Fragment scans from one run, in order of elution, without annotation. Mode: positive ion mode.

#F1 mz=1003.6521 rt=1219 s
ProductMz | 87.0439 | 309.2794 | 662.4394 | 721.3970 | 1001.6351 | 1003.6530
I | 8 | 24 | 14 | 9 | 37 | 999

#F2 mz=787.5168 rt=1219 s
ProductMz | 699.5510 | 787.5167
I | 5 | 999

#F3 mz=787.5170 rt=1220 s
ProductMz | 785.5347 | 787.5161
I | 6 | 999

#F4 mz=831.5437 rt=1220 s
ProductMz | 549.2871 | 621.3110 | 829.5605 | 831.5418
I | 6 | 6 | 44 | 999

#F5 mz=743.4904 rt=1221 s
ProductMz | 124.0873 | 195.0032 | 332.2268 | 743.4897
I | 8 | 22 | 9 | 999

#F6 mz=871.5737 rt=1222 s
ProductMz | 309.2806 | 869.5577 | 871.5739
I | 17 | 48 | 999

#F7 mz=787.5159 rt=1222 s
ProductMz | 700.5574 | 785.5369 | 787.5160
I | 12 | 57 | 999

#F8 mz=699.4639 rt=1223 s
ProductMz | 699.4653
I | 999

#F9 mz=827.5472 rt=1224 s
ProductMz | 309.2791 | 825.5341 | 827.5488
I | 16 | 34 | 999

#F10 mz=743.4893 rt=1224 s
ProductMz | 195.0033 | 332.2253 | 741.5126 | 743.4908
I | 100 | 58 | 62 | 999

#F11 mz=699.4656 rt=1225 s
ProductMz | 699.4636
I | 999

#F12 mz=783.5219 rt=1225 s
ProductMz | 195.0036 | 699.5526 | 781.5027 | 783.5217
I | 44 | 33 | 31 | 999

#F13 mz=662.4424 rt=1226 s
ProductMz | 62.9813 | 125.9355 | 354.2380 | 394.2012 | 523.4721 | 524.4763 | 662.4392
I | 11 | 54 | 8 | 14 | 33 | 13 | 999

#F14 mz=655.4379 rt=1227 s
ProductMz | 653.4153 | 653.9175 | 655.4385
I | 388 | 258 | 999

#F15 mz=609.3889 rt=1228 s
ProductMz | 309.2773 | 609.3887
I | 32 | 999

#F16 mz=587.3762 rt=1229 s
ProductMz | 309.2798 | 587.3752
I | 28 | 999

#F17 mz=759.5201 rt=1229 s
ProductMz | 759.5205
I | 999

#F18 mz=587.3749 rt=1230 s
ProductMz | 309.2804 | 587.3752
I | 21 | 999

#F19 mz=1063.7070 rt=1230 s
ProductMz | 781.4518 | 782.4585 | 903.5981 | 1061.6935 | 1063.7078
I | 31 | 25 | 20 | 100 | 999

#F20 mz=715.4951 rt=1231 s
ProductMz | 714.4477 | 714.9493 | 715.4945 | 715.9599
I | 33 | 22 | 999 | 30

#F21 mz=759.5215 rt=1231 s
ProductMz | 622.4426 | 759.5208
I | 17 | 999

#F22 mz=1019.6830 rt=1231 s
ProductMz | 1017.6682 | 1019.6824
I | 92 | 999

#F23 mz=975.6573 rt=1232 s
ProductMz | 973.6403 | 975.6570
I | 64 | 999

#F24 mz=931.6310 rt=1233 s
ProductMz | 662.4385 | 730.4229 | 929.6155 | 931.6310
I | 42 | 30 | 71 | 999

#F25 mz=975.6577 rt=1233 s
ProductMz | 973.6419 | 975.6567
I | 204 | 999

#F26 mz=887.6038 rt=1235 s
ProductMz | 885.5896 | 887.6039
I | 58 | 999

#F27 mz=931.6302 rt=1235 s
ProductMz | 662.4384 | 730.4281 | 929.6145 | 931.6306
I | 106 | 54 | 186 | 999

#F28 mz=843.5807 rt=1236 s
ProductMz | 841.5603 | 843.5786
I | 46 | 999

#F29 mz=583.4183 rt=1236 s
ProductMz | 582.3679 | 582.8693 | 583.3732 | 583.4181
I | 41 | 48 | 33 | 999

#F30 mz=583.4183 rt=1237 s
ProductMz | 582.3665 | 583.3660 | 583.4180
I | 25 | 19 | 999

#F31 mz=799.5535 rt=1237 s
ProductMz | 125.9359 | 394.2003 | 662.4382 | 663.4413 | 664.4406 | 799.5520
I | 45 | 61 | 709 | 220 | 73 | 999

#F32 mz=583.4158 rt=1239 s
ProductMz | 582.3661 | 583.4164
I | 47 | 999

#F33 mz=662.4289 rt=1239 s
ProductMz | 125.9358 | 354.2392 | 394.1988 | 523.4717 | 662.4382
I | 48 | 8 | 20 | 23 | 999

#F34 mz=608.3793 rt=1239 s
ProductMz | 588.4682 | 608.3813
I | 38 | 999

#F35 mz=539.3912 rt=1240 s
ProductMz | 538.3383 | 538.8382 | 539.3907
I | 88 | 28 | 999

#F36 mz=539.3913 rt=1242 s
ProductMz | 538.3387 | 538.8417 | 539.3914
I | 90 | 51 | 999

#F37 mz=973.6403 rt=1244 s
ProductMz | 973.6405
I | 999

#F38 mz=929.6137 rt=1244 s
ProductMz | 929.6156
I | 999

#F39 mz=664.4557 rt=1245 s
ProductMz | 62.9816 | 125.9359 | 394.2001 | 396.2145 | 523.4692 | 661.9215 | 662.4380 | 662.9194 | 664.4520
I | 19 | 83 | 19 | 21 | 46 | 18 | 999 | 22 | 928

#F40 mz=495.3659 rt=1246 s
ProductMz | 494.3134 | 494.8159 | 495.3656
I | 165 | 45 | 999

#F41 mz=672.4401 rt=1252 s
ProductMz | 309.2801 | 670.4242 | 670.4598 | 670.9263 | 672.4415
I | 26 | 50 | 15 | 67 | 999

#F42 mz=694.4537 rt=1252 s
ProductMz | 309.2787 | 692.4390 | 692.9402 | 694.4535
I | 18 | 46 | 38 | 999

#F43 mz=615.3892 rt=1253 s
ProductMz | 199.1338 | 250.2536 | 309.2786 | 332.2260 | 600.4661 | 613.3933 | 615.3900
I | 11 | 39 | 16 | 108 | 31 | 10 | 999

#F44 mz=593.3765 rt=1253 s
ProductMz | 199.1341 | 309.2779 | 593.3766
I | 10 | 11 | 999

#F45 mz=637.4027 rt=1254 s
ProductMz | 199.1326 | 250.2542 | 309.2798 | 354.2074 | 542.4915 | 622.4470 | 635.4050 | 637.4033
I | 23 | 12 | 20 | 19 | 61 | 57 | 21 | 999

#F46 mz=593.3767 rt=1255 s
ProductMz | 199.1330 | 309.2793 | 593.3771
I | 10 | 18 | 999

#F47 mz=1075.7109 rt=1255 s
ProductMz | 793.4572 | 794.4568 | 903.6005 | 904.6055 | 1073.7295 | 1075.7114
I | 20 | 18 | 27 | 15 | 75 | 999

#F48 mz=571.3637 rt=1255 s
ProductMz | 199.1318 | 571.3640
I | 13 | 999

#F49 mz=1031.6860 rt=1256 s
ProductMz | 749.4310 | 859.5781 | 1029.7063 | 1031.6860
I | 18 | 9 | 72 | 999

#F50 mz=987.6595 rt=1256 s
ProductMz | 985.6782 | 987.6592
I | 41 | 999

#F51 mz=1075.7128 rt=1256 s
ProductMz | 793.4544 | 903.5994 | 1073.7277 | 1075.7100
I | 26 | 26 | 67 | 999

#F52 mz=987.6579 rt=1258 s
ProductMz | 705.4016 | 985.6770 | 987.6584
I | 13 | 60 | 999

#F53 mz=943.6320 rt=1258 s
ProductMz | 941.6485 | 943.6318
I | 18 | 999

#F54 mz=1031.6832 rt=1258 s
ProductMz | 1029.7000 | 1031.6832
I | 88 | 999

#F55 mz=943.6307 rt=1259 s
ProductMz | 941.6522 | 943.6308
I | 34 | 999

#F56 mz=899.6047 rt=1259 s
ProductMz | 899.6041
I | 999

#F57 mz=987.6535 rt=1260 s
ProductMz | 985.6790 | 987.6557
I | 170 | 999

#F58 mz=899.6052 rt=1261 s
ProductMz | 897.6228 | 899.6044
I | 13 | 999

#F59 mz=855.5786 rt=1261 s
ProductMz | 824.5551 | 825.0544 | 855.5785
I | 30 | 23 | 999

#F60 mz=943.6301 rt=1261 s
ProductMz | 941.6516 | 943.6317
I | 158 | 999

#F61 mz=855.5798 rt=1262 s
ProductMz | 824.5548 | 855.5799
I | 13 | 999

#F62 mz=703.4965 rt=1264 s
ProductMz | 664.4556 | 665.4591 | 701.4433 | 701.4819 | 701.9457 | 703.4972
I | 51 | 11 | 19 | 39 | 18 | 999

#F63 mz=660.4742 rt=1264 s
ProductMz | 657.9235 | 658.4236 | 658.9240 | 660.4724
I | 23 | 43 | 31 | 999

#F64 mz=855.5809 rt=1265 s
ProductMz | 824.5540 | 853.6018 | 855.5784
I | 44 | 54 | 999

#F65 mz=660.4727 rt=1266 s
ProductMz | 657.9171 | 658.4229 | 658.9244 | 660.4722
I | 27 | 44 | 34 | 999

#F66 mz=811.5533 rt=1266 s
ProductMz | 309.2784 | 811.5502
I | 32 | 999

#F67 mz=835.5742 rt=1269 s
ProductMz | 551.3030 | 833.0377 | 833.5566 | 834.0436 | 835.5742
I | 11 | 7 | 56 | 7 | 999

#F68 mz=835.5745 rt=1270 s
ProductMz | 551.3029 | 833.5566 | 835.5733
I | 10 | 22 | 999

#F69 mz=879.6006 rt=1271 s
ProductMz | 595.3287 | 877.5858 | 879.6003
I | 9 | 40 | 999

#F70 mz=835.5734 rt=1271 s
ProductMz | 551.3019 | 833.5555 | 835.5737
I | 9 | 14 | 999

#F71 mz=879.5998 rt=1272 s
ProductMz | 595.3293 | 877.5825 | 879.5992
I | 11 | 25 | 999

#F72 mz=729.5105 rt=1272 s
ProductMz | 662.4354 | 664.4548 | 665.4572 | 727.4589 | 729.5115
I | 30 | 425 | 80 | 22 | 999

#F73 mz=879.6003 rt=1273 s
ProductMz | 595.3281 | 877.5817 | 879.5989
I | 14 | 15 | 999

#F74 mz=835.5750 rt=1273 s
ProductMz | 551.3033 | 833.5596 | 835.5746
I | 8 | 20 | 999

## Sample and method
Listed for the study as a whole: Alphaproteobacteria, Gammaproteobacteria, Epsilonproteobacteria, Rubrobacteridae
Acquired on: maXis
Extract: acetone extract of biomass
Material: bacterial cells
Method: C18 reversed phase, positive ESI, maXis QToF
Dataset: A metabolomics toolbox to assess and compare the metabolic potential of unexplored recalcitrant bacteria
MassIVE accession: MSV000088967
